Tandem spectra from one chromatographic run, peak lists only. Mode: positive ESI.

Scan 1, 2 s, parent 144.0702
[126.040, 0.417]
[113.027, 1.000]
[99.021, 0.167]
[97.993, 0.198]
[94.989, 0.250]

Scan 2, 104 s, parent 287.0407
[275.974, 0.146]
[225.970, 0.045]
[193.060, 0.309]
[169.014, 0.300]
[154.035, 0.227]
[148.966, 0.563]
[125.039, 0.436]
[115.003, 0.391]
[107.044, 0.473]
[98.972, 1.000]
[98.058, 0.491]
[93.003, 0.182]

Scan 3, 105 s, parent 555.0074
[507.028, 0.274]
[475.000, 0.271]
[460.047, 0.155]
[459.023, 1.000]
[456.987, 0.181]
[455.954, 0.227]
[449.893, 0.199]
[440.990, 0.166]
[440.006, 0.206]
[418.000, 0.159]
[416.974, 0.162]
[403.966, 0.162]
[399.967, 0.173]
[375.024, 0.195]
[363.011, 0.177]
[358.951, 0.159]
[357.910, 0.155]
[326.201, 0.181]
[320.954, 0.155]
[318.983, 0.159]
[300.063, 0.184]
[287.034, 0.263]

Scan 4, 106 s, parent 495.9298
[490.938, 0.339]
[473.909, 0.586]
[472.906, 1.000]
[452.940, 0.276]
[446.260, 0.281]
[445.044, 0.414]
[433.919, 0.345]
[410.866, 0.483]
[396.938, 0.362]
[384.221, 0.270]
[379.047, 0.368]
[378.920, 0.730]
[377.049, 0.270]
[374.867, 0.356]
[360.896, 0.339]
[359.157, 0.287]
[328.068, 0.448]
[312.957, 0.276]
[305.054, 0.977]
[287.036, 0.546]
[285.068, 0.316]
[136.920, 0.276]

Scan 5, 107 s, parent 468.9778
[445.939, 0.381]
[422.951, 0.181]
[393.000, 0.163]
[376.996, 0.221]
[376.020, 0.218]
[374.988, 0.275]
[373.031, 0.205]
[370.986, 0.387]
[369.975, 0.746]
[353.971, 0.208]
[352.977, 0.387]
[352.084, 0.169]
[351.975, 1.000]
[349.974, 0.305]
[335.956, 0.221]
[333.958, 0.365]
[281.007, 0.169]
[275.991, 0.254]
[270.983, 0.163]
[257.986, 0.260]
[182.014, 0.169]
[150.979, 0.145]

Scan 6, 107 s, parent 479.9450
[476.949, 0.325]
[472.882, 0.429]
[456.937, 0.304]
[414.879, 0.167]
[413.035, 0.221]
[401.089, 0.171]
[397.933, 0.246]
[396.909, 0.221]
[383.219, 0.158]
[382.926, 0.146]
[379.929, 0.346]
[378.926, 1.000]
[362.936, 0.175]
[360.911, 0.142]
[343.922, 0.142]
[334.182, 0.196]
[325.061, 0.175]
[315.148, 0.242]
[312.074, 0.154]
[311.934, 0.183]
[228.967, 0.171]
[107.060, 0.175]

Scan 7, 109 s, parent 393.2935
[385.299, 0.515]
[375.101, 0.394]
[366.931, 0.424]
[353.063, 0.470]
[349.131, 0.470]
[347.906, 0.197]
[347.144, 1.000]
[341.177, 0.561]
[337.165, 0.318]
[332.092, 0.576]
[331.390, 0.242]
[331.112, 0.242]
[329.135, 0.985]
[328.868, 0.364]
[325.014, 0.470]
[323.905, 0.440]
[319.171, 0.318]
[318.971, 0.364]
[306.119, 0.546]
[301.132, 0.561]
[300.312, 0.652]
[298.134, 0.394]

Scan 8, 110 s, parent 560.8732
[540.397, 0.106]
[534.909, 0.133]
[519.346, 0.125]
[465.903, 0.129]
[463.910, 0.110]
[460.659, 0.047]
[435.009, 0.059]
[434.885, 0.137]
[424.897, 0.459]
[394.102, 0.094]
[393.248, 0.047]
[379.877, 0.129]
[356.938, 0.102]
[345.803, 0.055]
[304.906, 0.118]
[303.052, 0.161]
[289.923, 0.259]
[289.184, 0.078]
[288.918, 1.000]
[288.685, 0.043]
[287.261, 0.031]
[265.835, 0.059]

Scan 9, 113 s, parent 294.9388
[282.930, 0.912]
[90.981, 1.000]

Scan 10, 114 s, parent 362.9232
[362.922, 0.147]
[361.236, 1.000]
[344.248, 0.053]
[323.237, 0.453]
[318.258, 0.284]
[317.116, 0.358]
[314.277, 0.137]
[308.122, 0.116]
[297.121, 0.347]
[296.999, 0.211]
[294.923, 0.453]
[282.083, 0.368]
[275.887, 0.389]
[109.078, 0.116]
[107.963, 0.168]

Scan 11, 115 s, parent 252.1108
[234.085, 0.204]
[149.063, 0.188]
[147.069, 0.242]
[136.059, 0.699]
[134.047, 0.242]
[119.031, 1.000]
[108.999, 0.118]
[95.056, 0.269]
[54.059, 0.091]

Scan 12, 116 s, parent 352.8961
[351.245, 0.362]
[347.257, 0.809]
[338.048, 0.745]
[334.133, 0.809]
[329.332, 0.532]
[329.134, 0.255]
[320.155, 0.809]
[319.017, 0.213]
[313.104, 0.681]
[311.068, 1.000]
[307.164, 0.681]
[294.094, 0.894]
[269.073, 0.511]
[126.107, 0.362]

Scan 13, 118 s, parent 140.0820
[122.361, 0.175]
[122.070, 1.000]
[81.038, 0.290]
[80.608, 0.175]

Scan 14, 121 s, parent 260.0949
[260.096, 1.000]
[258.178, 0.010]
[199.067, 0.012]
[168.051, 0.055]
[143.069, 0.016]
[140.054, 0.072]
[137.052, 0.023]
[136.071, 0.012]
[128.025, 0.011]
[126.039, 0.054]
[124.074, 0.037]
[123.072, 0.035]
[119.038, 0.013]
[116.020, 0.053]
[115.045, 0.013]
[113.027, 0.069]
[112.026, 0.016]
[111.077, 0.010]
[110.060, 0.051]
[108.048, 0.093]
[97.070, 0.009]
[96.042, 0.101]

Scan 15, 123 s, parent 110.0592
[110.057, 1.000]
[109.704, 0.084]

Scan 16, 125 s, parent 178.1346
[161.105, 0.199]
[159.093, 0.155]
[137.134, 0.187]
[135.090, 0.424]
[133.072, 0.176]
[132.073, 0.145]
[123.057, 0.340]
[121.079, 0.194]
[120.072, 0.248]
[119.057, 0.286]
[117.050, 0.604]
[115.053, 0.340]
[111.085, 0.229]
[109.078, 0.323]
[108.079, 1.000]
[106.065, 0.569]
[105.050, 0.159]
[104.043, 0.267]
[96.047, 0.159]
[94.059, 0.281]
[93.054, 0.473]
[91.048, 0.253]

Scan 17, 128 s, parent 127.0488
[108.048, 1.000]
[60.318, 0.115]

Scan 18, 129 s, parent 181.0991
[164.098, 0.260]
[146.078, 0.236]
[136.082, 0.703]
[126.070, 0.249]
[125.059, 0.249]
[123.061, 0.412]
[122.061, 1.000]
[121.081, 0.412]
[117.047, 0.321]
[112.030, 0.267]
[111.070, 0.279]
[110.057, 0.964]
[110.005, 0.388]
[109.074, 0.533]
[105.043, 0.249]
[104.043, 0.260]
[102.085, 0.273]
[102.025, 0.236]
[98.064, 0.224]
[96.040, 0.521]
[93.048, 0.394]
[92.042, 0.273]

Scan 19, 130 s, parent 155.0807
[137.066, 0.122]
[136.181, 0.109]
[136.078, 0.333]
[135.996, 0.061]
[127.081, 0.292]
[114.029, 0.272]
[110.031, 1.000]
[109.060, 0.252]
[108.113, 0.279]
[99.046, 0.326]
[58.957, 0.109]

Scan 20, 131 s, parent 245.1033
[181.099, 0.302]
[170.074, 0.021]
[132.047, 0.031]
[127.053, 0.020]
[126.077, 0.047]
[125.070, 1.000]
[124.066, 0.032]
[122.088, 0.022]
[118.066, 0.035]
[117.077, 0.032]
[116.018, 0.036]
[114.049, 0.032]
[113.034, 0.019]
[111.046, 0.046]
[110.060, 0.047]
[109.088, 0.019]
[108.071, 0.040]
[104.052, 0.022]
[103.049, 0.029]
[99.057, 0.058]
[98.058, 0.132]
[97.064, 0.053]

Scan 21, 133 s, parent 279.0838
[277.139, 0.054]
[262.138, 0.077]
[181.067, 0.102]
[154.061, 0.068]
[153.037, 0.238]
[147.066, 0.066]
[144.077, 0.054]
[138.081, 0.081]
[137.015, 0.089]
[136.006, 0.107]
[134.054, 0.086]
[127.051, 0.243]
[126.042, 0.059]
[124.058, 0.066]
[123.056, 0.079]
[120.075, 0.059]
[111.037, 0.157]
[110.033, 1.000]
[109.045, 0.182]
[108.040, 0.059]
[107.084, 0.061]
[99.058, 0.072]

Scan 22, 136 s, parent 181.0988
[181.099, 0.270]
[148.070, 0.418]
[125.072, 1.000]
[122.071, 0.674]
[121.091, 0.362]
[121.007, 0.227]
[119.025, 0.234]
[115.025, 0.326]
[114.959, 0.149]
[112.035, 0.319]
[110.965, 0.071]
[109.028, 0.284]
[108.077, 0.369]
[106.032, 0.092]
[104.998, 0.262]
[104.044, 0.142]
[102.036, 0.277]
[101.052, 0.262]
[100.051, 0.270]
[98.052, 0.277]
[97.003, 0.354]
[94.985, 0.532]

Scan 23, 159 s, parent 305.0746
[303.079, 0.032]
[274.081, 0.023]
[231.093, 0.019]
[183.093, 0.022]
[154.029, 0.130]
[153.038, 0.191]
[140.070, 0.069]
[136.011, 0.047]
[134.061, 0.048]
[131.009, 0.021]
[128.043, 0.058]
[122.065, 0.130]
[120.085, 0.025]
[115.049, 0.023]
[113.053, 0.020]
[112.071, 0.019]
[112.011, 0.023]
[111.039, 0.109]
[110.037, 1.000]
[108.045, 0.022]
[105.050, 0.026]
[97.074, 0.022]

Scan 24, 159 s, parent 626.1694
[514.951, 0.019]
[503.103, 0.019]
[413.894, 0.019]
[398.896, 0.020]
[363.175, 0.020]
[361.046, 0.029]
[358.108, 0.022]
[345.029, 0.024]
[342.963, 0.020]
[307.181, 0.032]
[306.077, 0.094]
[305.071, 0.775]
[272.073, 0.020]
[255.053, 0.020]
[194.062, 0.021]
[170.067, 0.028]
[154.036, 0.106]
[153.042, 1.000]
[128.029, 0.021]
[111.035, 0.020]
[110.033, 0.072]
[96.042, 0.029]

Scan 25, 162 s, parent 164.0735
[146.068, 0.472]
[123.063, 1.000]
[120.087, 0.547]
[116.106, 0.358]
[108.042, 0.264]
[105.068, 0.906]
[101.056, 0.500]
[100.072, 0.849]
[96.050, 0.264]
[94.036, 0.358]

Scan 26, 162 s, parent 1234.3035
[635.612, 0.035]
[631.122, 0.084]
[628.172, 0.056]
[627.331, 0.018]
[627.167, 0.223]
[626.167, 1.000]
[625.848, 0.011]
[625.536, 0.010]
[609.167, 0.011]
[475.160, 0.013]
[474.131, 0.061]
[459.110, 0.021]
[458.109, 0.045]
[457.108, 0.250]
[426.997, 0.011]
[327.051, 0.011]
[322.111, 0.015]
[307.064, 0.014]
[306.079, 0.025]
[305.076, 0.386]
[170.069, 0.012]
[153.037, 0.052]

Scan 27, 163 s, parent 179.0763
[139.081, 0.339]
[136.057, 0.236]
[135.093, 0.220]
[134.084, 0.244]
[133.079, 0.339]
[132.079, 0.370]
[121.070, 0.063]
[119.954, 0.087]
[117.034, 0.669]
[115.046, 1.000]
[111.084, 0.771]
[105.081, 0.252]
[104.996, 0.252]
[104.021, 0.118]
[103.940, 0.087]
[102.852, 0.150]
[100.077, 0.827]
[99.021, 0.268]
[98.015, 0.339]
[95.131, 0.181]
[93.040, 0.425]

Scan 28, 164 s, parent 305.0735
[303.207, 0.096]
[303.027, 0.113]
[289.186, 0.119]
[287.213, 0.076]
[287.139, 0.030]
[285.686, 0.046]
[180.088, 0.146]
[153.047, 0.288]
[150.078, 0.265]
[142.054, 0.149]
[136.999, 0.136]
[136.021, 0.225]
[127.073, 0.139]
[126.050, 0.119]
[125.077, 0.560]
[124.078, 0.480]
[121.037, 0.109]
[111.035, 0.245]
[110.042, 1.000]
[109.111, 0.043]
[108.057, 0.109]
[106.060, 0.030]

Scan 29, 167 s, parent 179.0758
[171.873, 0.086]
[143.056, 0.240]
[133.062, 0.166]
[123.084, 0.240]
[121.054, 0.149]
[120.083, 0.200]
[117.040, 0.531]
[115.045, 0.246]
[112.077, 0.257]
[112.008, 0.177]
[111.084, 1.000]
[110.938, 0.046]
[110.024, 0.314]
[109.075, 0.469]
[105.002, 0.194]
[99.868, 0.126]
[99.059, 0.246]
[98.011, 0.309]
[96.043, 0.240]
[93.063, 0.486]
[59.992, 0.109]

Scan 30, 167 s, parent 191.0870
[173.076, 0.203]
[154.082, 0.150]
[148.070, 0.182]
[147.061, 0.203]
[146.072, 0.187]
[144.098, 0.153]
[132.058, 0.187]
[130.067, 0.124]
[128.047, 0.208]
[120.064, 0.179]
[119.060, 1.000]
[118.060, 0.890]
[117.049, 0.950]
[106.061, 0.132]
[105.046, 0.155]
[104.045, 0.308]
[103.051, 0.216]
[102.057, 0.142]
[93.054, 0.166]
[92.042, 0.326]
[91.048, 0.805]
[89.035, 0.166]

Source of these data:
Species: Bacillus
MS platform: micrOTOF-Q II
Extract: ethyl acetate
Material: bacterial culture extract
Setting: marine, Antarctica
Medium: A1 liquid medium
Method: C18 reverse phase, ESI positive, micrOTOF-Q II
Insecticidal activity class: C
Project: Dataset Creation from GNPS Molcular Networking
